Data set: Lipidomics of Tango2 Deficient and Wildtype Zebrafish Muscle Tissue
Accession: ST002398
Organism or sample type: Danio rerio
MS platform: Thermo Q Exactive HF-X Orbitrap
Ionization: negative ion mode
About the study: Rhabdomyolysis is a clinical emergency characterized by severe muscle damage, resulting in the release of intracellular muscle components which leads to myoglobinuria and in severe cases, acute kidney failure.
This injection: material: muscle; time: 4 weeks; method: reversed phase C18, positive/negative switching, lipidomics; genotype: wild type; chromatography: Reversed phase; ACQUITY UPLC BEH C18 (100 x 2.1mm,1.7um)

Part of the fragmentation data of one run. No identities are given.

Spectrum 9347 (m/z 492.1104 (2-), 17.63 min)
54.3424: 7% | 60.9422: 8% | 60.9452: 11% | 82.0968: 8% | 92.2457: 7% | 113.5767: 7% | 184.8768: 16% | 202.8428: 10% | 202.8869: 12% | 220.8533: 100% | 396.4491: 7% | 456.1336: 58% | 472.0302: 8% | 492.1140: 11%

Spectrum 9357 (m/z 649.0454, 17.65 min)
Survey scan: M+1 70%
60.9433: 2% | 120.8530: 1% | 213.0148: 3% | 317.0596: 1% | 327.0058: 2% | 347.0135: 2% | 367.0202: 2% | 378.1480: 1% | 387.0266: 2% | 433.8683: 1% | 434.0274: 1% | 435.0234: 20% | 629.0420: 3% | 649.0460: 100%

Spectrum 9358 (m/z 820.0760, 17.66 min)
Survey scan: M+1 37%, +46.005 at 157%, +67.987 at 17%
108.0267: 13% | 218.1472: 72% | 246.0362: 14% | 283.7375: 13% | 820.0772: 100%

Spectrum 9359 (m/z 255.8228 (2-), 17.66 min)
112.9848: 4% | 201.8362: 2% | 215.7484: 3% | 219.8454: 100%

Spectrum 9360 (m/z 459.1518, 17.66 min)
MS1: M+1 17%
160.8409: 3% | 195.1275: 2% | 218.9251: 10% | 245.0909: 100% | 263.7884: 2% | 292.9848: 2% | 438.9798: 2% | 459.1512: 33%

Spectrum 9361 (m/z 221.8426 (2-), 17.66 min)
60.5940: 1% | 99.9248: 1% | 118.8987: 1% | 121.0285: 1% | 145.8985: 2% | 160.8854: 1% | 161.8944: 3% | 162.8386: 21% | 162.8932: 1% | 176.8363: 2% | 202.8869: 1% | 203.8323: 3% | 218.8944: 2% | 221.8425: 100%

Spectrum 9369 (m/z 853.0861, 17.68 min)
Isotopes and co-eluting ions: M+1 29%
60.9422: 17% | 60.9452: 23% | 70.0647: 15% | 213.0149: 18% | 227.8358: 11% | 702.0806: 16% | 853.0908: 100%

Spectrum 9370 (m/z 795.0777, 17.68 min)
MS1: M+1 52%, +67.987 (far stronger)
60.9408: 60% | 60.9441: 25% | 91.9177: 21% | 213.0144: 35% | 503.5961: 23% | 702.3223: 28% | 795.0775: 100%

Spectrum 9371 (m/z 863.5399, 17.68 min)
213.0143: 27% | 217.0050: 100% | 217.2073: 14% | 301.7028: 21% | 313.9073: 13% | 411.0641: 16% | 502.7017: 15% | 605.6769: 15% | 705.4199: 16% | 788.0398: 16%

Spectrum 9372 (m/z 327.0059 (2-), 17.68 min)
60.6013: 4% | 93.3092: 2% | 137.1796: 2% | 144.2238: 2% | 157.5496: 2% | 199.8508: 2% | 218.7324: 7% | 240.9895: 3% | 266.9883: 2% | 277.0132: 2% | 278.9854: 2% | 286.9918: 9% | 307.0012: 23% | 327.0058: 100%

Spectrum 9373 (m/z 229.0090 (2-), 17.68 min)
80.9158: 26% | 92.9948: 2% | 99.9249: 7% | 100.9249: 7% | 125.8724: 8% | 157.8627: 2% | 178.9910: 2% | 181.8974: 2% | 186.8733: 2% | 188.9969: 3% | 204.8843: 3% | 209.0033: 5% | 218.7339: 4% | 229.0100: 100%

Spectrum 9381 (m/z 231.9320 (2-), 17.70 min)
84.9377: 22% | 99.9249: 91% | 100.9327: 35% | 115.9198: 67% | 116.9277: 51% | 127.8694: 38% | 129.9356: 30% | 142.9435: 28% | 143.9515: 46% | 144.9230: 24% | 175.9414: 100% | 186.9340: 49% | 187.9416: 62% | 218.9231: 14%

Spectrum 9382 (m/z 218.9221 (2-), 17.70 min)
129.8665: 27% | 142.8971: 22% | 157.8846: 21% | 158.8923: 31% | 159.8928: 28% | 160.8416: 100% | 170.9871: 25% | 174.9897: 56% | 178.9925: 37% | 186.8885: 15% | 190.9926: 20% | 198.9826: 38% | 198.9996: 32% | 201.8345: 23%

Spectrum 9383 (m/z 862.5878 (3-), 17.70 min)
191.3017: 31% | 219.0045: 100% | 426.8773: 37%

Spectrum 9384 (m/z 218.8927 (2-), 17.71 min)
127.8700: 22% | 129.8665: 24% | 142.8979: 26% | 154.9930: 22% | 157.8851: 27% | 158.8929: 53% | 160.8414: 100% | 170.9879: 27% | 174.9897: 82% | 178.9928: 31% | 190.9926: 23% | 198.9825: 46% | 199.0004: 32% | 201.8352: 25%

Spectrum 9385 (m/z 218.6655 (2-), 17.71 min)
127.8695: 100% | 132.9901: 14% | 142.8979: 18% | 157.8850: 20% | 158.8932: 37% | 159.8590: 28% | 170.9872: 21% | 174.9898: 60% | 175.0368: 11% | 178.9928: 25% | 186.8881: 15% | 190.9919: 14% | 198.9808: 43% | 199.0008: 30%

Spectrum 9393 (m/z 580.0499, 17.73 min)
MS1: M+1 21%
79.1048: 1% | 139.9399: 1% | 367.0355: 9% | 404.6689: 1% | 431.4247: 1% | 491.0434: 2% | 511.0553: 1% | 519.8064: 1% | 559.0352: 2% | 560.0460: 2% | 580.0503: 100%

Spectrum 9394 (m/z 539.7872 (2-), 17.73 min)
60.5896: 38% | 102.9479: 46% | 146.9378: 100% | 162.9338: 29% | 174.8781: 40% | 187.9419: 47% | 190.9281: 49% | 218.8681: 37% | 219.0839: 52% | 219.1099: 43% | 235.9264: 22% | 236.8796: 50% | 280.8675: 38% | 520.0170: 27%

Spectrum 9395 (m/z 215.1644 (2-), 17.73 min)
122.8936: 3% | 125.8725: 100% | 126.8806: 6% | 128.9955: 4% | 157.8626: 28% | 159.0417: 3% | 166.9916: 8% | 170.8711: 4% | 171.1027: 2% | 182.8596: 39% | 194.9875: 14% | 195.0076: 4% | 215.1658: 2% | 219.0998: 7%

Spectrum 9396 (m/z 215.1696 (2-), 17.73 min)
122.8929: 2% | 125.8725: 100% | 126.8802: 8% | 128.9953: 2% | 153.1285: 3% | 157.8625: 29% | 166.9923: 7% | 170.8715: 3% | 182.8590: 32% | 194.9882: 12% | 195.0067: 3% | 219.0891: 5%

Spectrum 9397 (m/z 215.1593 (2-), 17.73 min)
122.8935: 3% | 125.8724: 100% | 126.8805: 7% | 157.8626: 29% | 159.0423: 3% | 166.9927: 7% | 170.8700: 3% | 182.8593: 41% | 194.9868: 12% | 195.0062: 3% | 197.1169: 3% | 219.0918: 6%

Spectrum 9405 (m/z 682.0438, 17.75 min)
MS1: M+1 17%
60.9429: 6% | 60.9458: 5% | 78.0675: 4% | 78.9780: 4% | 92.9942: 4% | 143.0106: 17% | 213.0144: 42% | 229.0092: 6% | 274.7907: 4% | 301.7109: 5% | 453.0337: 100% | 458.6689: 3% | 650.0499: 8% | 682.0445: 51%

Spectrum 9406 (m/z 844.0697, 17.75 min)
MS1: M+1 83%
173.9479: 41% | 218.9557: 63% | 218.9805: 100% | 264.9936: 38% | 680.2621: 40% | 844.0580: 52%

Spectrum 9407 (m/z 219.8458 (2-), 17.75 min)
129.8666: 3% | 143.8984: 1% | 144.8964: 1% | 158.8858: 1% | 159.8939: 2% | 160.8416: 12% | 161.8553: 1% | 184.8763: 1% | 187.8885: 1% | 201.8343: 3% | 202.8874: 2% | 215.8461: 1% | 217.4873: 2% | 219.8455: 100%

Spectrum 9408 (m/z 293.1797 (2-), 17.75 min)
60.9493: 6% | 92.9950: 3% | 96.9592: 50% | 103.9191: 4% | 128.1090: 2% | 164.8364: 4% | 173.8569: 2% | 199.6920: 2% | 244.9834: 3% | 246.0239: 2% | 250.9406: 3% | 252.9898: 7% | 272.9955: 8% | 293.1797: 100%

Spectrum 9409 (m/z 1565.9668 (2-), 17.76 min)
127.4107: 28% | 320.3109: 32% | 580.9330: 32% | 710.6483: 100%

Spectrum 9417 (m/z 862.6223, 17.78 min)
60.9454: 20% | 60.9488: 21% | 104.0875: 10% | 172.1012: 10% | 213.0140: 19% | 215.0231: 57% | 215.0492: 100%

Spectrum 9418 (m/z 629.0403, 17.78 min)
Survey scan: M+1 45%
60.9440: 4% | 62.0241: 2% | 93.0837: 1% | 214.9162: 2% | 214.9453: 1% | 214.9737: 1% | 215.0001: 4% | 215.0358: 12% | 215.0681: 2% | 481.0102: 2% | 609.0329: 3% | 629.0394: 100%

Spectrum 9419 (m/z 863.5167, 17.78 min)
154.2000: 19% | 213.0146: 58% | 218.1188: 100% | 396.0989: 23% | 481.3989: 24%

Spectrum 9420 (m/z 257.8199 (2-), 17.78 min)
215.9659: 5% | 219.8455: 47% | 221.8425: 100%

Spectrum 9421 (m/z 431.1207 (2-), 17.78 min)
60.7580: 7% | 134.6127: 5% | 143.0498: 9% | 173.0577: 46% | 187.0967: 7% | 199.0376: 70% | 215.9519: 50% | 231.0098: 7% | 231.0753: 100% | 350.9897: 5% | 371.0013: 5% | 390.9940: 15% | 411.0054: 19% | 431.1205: 17%

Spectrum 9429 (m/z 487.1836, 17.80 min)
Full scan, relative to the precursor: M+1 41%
60.9440: 9% | 73.0397: 65% | 85.0396: 7% | 173.0577: 7% | 259.1068: 100% | 487.1833: 86%

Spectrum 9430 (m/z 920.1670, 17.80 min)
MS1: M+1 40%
77.1079: 22% | 203.1064: 21% | 219.0865: 100% | 232.1420: 20% | 263.2596: 20% | 403.7023: 20% | 527.7029: 21% | 580.5950: 23% | 917.6091: 22% | 920.1620: 34%

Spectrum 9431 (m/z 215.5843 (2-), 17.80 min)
122.8931: 2% | 125.8725: 100% | 126.8803: 7% | 157.8627: 30% | 159.0422: 2% | 166.9917: 3% | 170.8709: 5% | 182.8599: 11% | 194.9872: 5% | 219.0880: 5%

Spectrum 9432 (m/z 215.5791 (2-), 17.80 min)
122.8935: 2% | 125.8724: 100% | 126.8806: 6% | 157.8626: 32% | 166.9919: 4% | 170.8706: 5% | 182.8593: 10% | 194.9875: 6% | 218.9947: 4%

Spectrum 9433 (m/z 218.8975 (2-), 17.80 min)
127.8693: 19% | 129.8663: 32% | 142.8971: 37% | 143.8983: 17% | 157.8849: 24% | 158.8937: 53% | 159.8930: 26% | 160.8416: 100% | 170.9871: 28% | 174.9895: 76% | 178.9914: 23% | 198.9814: 48% | 198.9983: 39% | 201.8346: 32%

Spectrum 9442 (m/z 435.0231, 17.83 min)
148.1054: 1% | 152.9955: 1% | 218.0194: 1% | 218.0451: 1% | 327.0052: 2% | 347.0120: 2% | 367.0203: 1% | 415.0138: 2% | 435.0231: 100%

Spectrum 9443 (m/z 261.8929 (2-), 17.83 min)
99.9246: 8% | 153.8677: 8% | 160.8416: 49% | 210.8920: 7% | 219.8454: 100% | 220.8531: 7% | 223.8394: 29% | 224.9081: 8% | 225.7979: 6% | 228.9030: 24% | 242.9183: 21% | 243.8092: 8% | 246.8693: 45% | 261.8927: 45%

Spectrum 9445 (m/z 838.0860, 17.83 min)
60.9403: 100% | 152.9952: 77% | 172.8972: 38% | 205.0580: 32% | 283.2648: 92% | 284.2684: 69% | 306.8267: 42% | 337.0834: 40% | 701.5604: 68% | 838.0820: 96%

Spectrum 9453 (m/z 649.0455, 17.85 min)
60.9425: 3% | 78.9962: 1% | 213.0147: 3% | 247.7563: 1% | 301.7098: 2% | 347.0121: 2% | 367.0197: 2% | 387.0244: 2% | 434.0255: 2% | 435.0232: 20% | 501.0122: 1% | 629.0403: 3% | 629.8817: 1% | 649.0458: 100%

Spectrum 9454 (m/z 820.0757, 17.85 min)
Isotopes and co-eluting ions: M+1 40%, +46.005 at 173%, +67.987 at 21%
184.9617: 14% | 200.8724: 21% | 218.9782: 30% | 219.0038: 47% | 333.3754: 16% | 362.9271: 18% | 539.0662: 15% | 820.0776: 100%

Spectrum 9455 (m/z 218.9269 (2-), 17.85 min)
129.8662: 36% | 142.8971: 22% | 157.8848: 17% | 158.8936: 38% | 159.8929: 25% | 160.8418: 100% | 170.9870: 22% | 174.9901: 61% | 178.9917: 23% | 184.8762: 16% | 198.9822: 32% | 198.9997: 24% | 201.8344: 28% | 215.7593: 83%

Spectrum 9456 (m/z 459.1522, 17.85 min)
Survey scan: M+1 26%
76.8918: 2% | 160.8417: 3% | 203.1971: 2% | 213.0522: 3% | 218.1496: 14% | 245.0909: 100% | 245.1190: 5% | 271.1853: 2% | 279.0007: 2% | 290.1035: 2% | 318.8755: 2% | 459.1507: 24%

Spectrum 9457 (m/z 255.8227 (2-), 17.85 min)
112.9848: 3% | 219.8455: 100%

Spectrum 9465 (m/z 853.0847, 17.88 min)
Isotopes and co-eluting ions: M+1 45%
60.9419: 14% | 60.9447: 22% | 83.0785: 15% | 129.8446: 13% | 161.0584: 16% | 213.0139: 27% | 701.6103: 21% | 764.7328: 17% | 853.0870: 100%

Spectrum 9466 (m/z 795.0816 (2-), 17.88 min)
57.0585: 22% | 60.5960: 20% | 69.9914: 20% | 70.5131: 19% | 75.6408: 23% | 75.6464: 21% | 86.0755: 24% | 89.4856: 21% | 211.0011: 30% | 218.9110: 97% | 250.9884: 26% | 266.1396: 26% | 795.0825: 100%

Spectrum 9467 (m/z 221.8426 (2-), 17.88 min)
121.0286: 1% | 145.8982: 1% | 160.8852: 1% | 161.8940: 2% | 162.8385: 11% | 176.8367: 2% | 184.8759: 1% | 186.8734: 1% | 189.8878: 1% | 202.8869: 1% | 203.8317: 3% | 204.8839: 1% | 217.0126: 2% | 221.8425: 100%

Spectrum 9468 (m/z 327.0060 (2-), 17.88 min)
60.9464: 2% | 60.9495: 4% | 64.8994: 2% | 78.0299: 2% | 116.1540: 2% | 120.4569: 2% | 199.8489: 2% | 200.8501: 2% | 247.0002: 2% | 278.9878: 2% | 286.9929: 10% | 306.9990: 28% | 323.1227: 2% | 327.0054: 100%

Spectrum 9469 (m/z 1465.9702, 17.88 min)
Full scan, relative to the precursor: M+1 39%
103.8206: 27% | 116.1847: 28% | 301.6548: 77% | 708.9023: 100%

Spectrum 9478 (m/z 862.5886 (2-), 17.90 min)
60.5820: 56% | 70.0006: 41% | 74.0200: 37% | 100.2756: 37% | 103.1990: 35% | 111.2275: 37% | 112.0420: 36% | 120.0434: 35% | 213.0152: 65% | 219.3481: 100% | 219.3730: 62% | 476.8980: 45% | 667.6852: 41%

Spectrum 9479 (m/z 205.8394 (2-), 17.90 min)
123.8772: 2% | 125.8725: 100% | 157.8625: 26% | 160.8416: 29% | 161.8495: 29% | 164.8958: 2% | 174.8602: 4% | 205.8404: 3%

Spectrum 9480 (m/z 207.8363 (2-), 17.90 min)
125.8725: 51% | 127.8695: 100% | 157.8627: 13% | 159.8596: 25% | 161.8850: 5% | 162.8386: 39% | 163.8466: 40% | 176.8583: 7% | 207.8387: 5% | 218.9934: 3%

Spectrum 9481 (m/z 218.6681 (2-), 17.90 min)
127.8696: 100% | 128.8701: 14% | 142.8978: 18% | 154.9917: 8% | 157.8856: 17% | 158.8921: 28% | 159.8586: 27% | 170.9874: 14% | 174.9897: 51% | 175.0376: 12% | 178.9921: 14% | 186.8882: 9% | 198.9814: 25% | 199.0008: 24%

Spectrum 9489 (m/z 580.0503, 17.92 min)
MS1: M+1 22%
217.1096: 5% | 358.1200: 1% | 367.0348: 9% | 471.0316: 1% | 491.0462: 2% | 519.4487: 1% | 545.5762: 1% | 559.0335: 1% | 560.0446: 2% | 580.0500: 100%

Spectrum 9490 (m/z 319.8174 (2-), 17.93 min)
60.5896: 10% | 99.9249: 20% | 134.8943: 23% | 153.8682: 15% | 160.8415: 100% | 162.8386: 21% | 218.8309: 7% | 219.0956: 29% | 225.7992: 24% | 243.8097: 24% | 278.9849: 7% | 283.7952: 19% | 284.8049: 8% | 301.8051: 44%

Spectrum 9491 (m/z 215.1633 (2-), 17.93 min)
122.8934: 3% | 125.8724: 100% | 126.8803: 8% | 128.9951: 2% | 157.8625: 28% | 159.0424: 2% | 166.9922: 4% | 170.8705: 4% | 182.8592: 23% | 194.9873: 6% | 219.1087: 3%

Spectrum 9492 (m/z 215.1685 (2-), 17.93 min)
122.8938: 4% | 125.8724: 100% | 126.8801: 8% | 128.9946: 2% | 157.8625: 29% | 159.0420: 3% | 166.9919: 6% | 170.8695: 5% | 182.8595: 22% | 194.9877: 8% | 195.0056: 2% | 219.1057: 2%

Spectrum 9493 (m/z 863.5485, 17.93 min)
60.9401: 69% | 213.0148: 100% | 295.8924: 35% | 298.1418: 37% | 301.7095: 82% | 345.7383: 44% | 435.0263: 44% | 702.3619: 69%

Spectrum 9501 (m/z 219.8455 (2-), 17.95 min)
129.8665: 2% | 143.8983: 1% | 158.8851: 1% | 159.8939: 2% | 160.8416: 6% | 161.8565: 1% | 184.8763: 1% | 201.8347: 1% | 201.8820: 1% | 202.8871: 1% | 219.8455: 100%

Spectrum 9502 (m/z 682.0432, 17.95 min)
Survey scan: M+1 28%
60.9423: 9% | 79.9065: 3% | 92.9952: 4% | 143.0114: 18% | 174.0749: 4% | 213.0144: 36% | 229.0104: 5% | 239.0109: 6% | 453.0335: 100% | 468.7819: 3% | 584.5343: 4% | 650.0497: 7% | 682.0422: 41%
